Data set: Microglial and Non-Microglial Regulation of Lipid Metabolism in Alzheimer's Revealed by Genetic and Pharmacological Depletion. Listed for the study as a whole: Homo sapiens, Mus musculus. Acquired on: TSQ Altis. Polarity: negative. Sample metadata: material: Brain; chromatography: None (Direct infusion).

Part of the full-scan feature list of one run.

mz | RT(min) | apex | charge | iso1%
720.7 | 0.86 | 5.0e4 | - | -
913.3 | 0.86 | 4.5e4 | - | -
979.5 | 0.86 | 3.6e4 | - | -
880.7 | 0.87 | 7.0e4 | - | -
703.6 | 0.87 | 5.6e4 | - | -
734.3 | 0.87 | 5.5e4 | - | -
898.1 | 0.87 | 4.0e4 | - | -
972.3 | 0.87 | 3.9e4 | - | -
642.0 | 0.88 | 6.8e4 | - | -
601.5 | 0.88 | 6.5e4 | - | -
733.4 | 0.88 | 5.3e4 | - | -
927.2 | 0.88 | 3.8e4 | - | -
783.2 | 0.90 | 8.6e4 | - | -
863.1 | 0.90 | 5.9e4 | - | -
929.1 | 0.90 | 5.0e4 | - | -
912.7 | 0.90 | 4.6e4 | - | -
975.1 | 0.90 | 3.8e4 | - | -
613.4 | 0.91 | 5.4e4 | - | -
976.3 | 0.91 | 4.0e4 | - | -
932.7 | 0.92 | 5.4e4 | - | -
905.2 | 0.92 | 4.8e4 | - | -
989.3 | 0.92 | 4.5e4 | - | -
985.7 | 0.92 | 3.3e4 | - | -
626.8 | 0.94 | 4.8e4 | - | -
638.3 | 0.95 | 5.4e4 | - | -
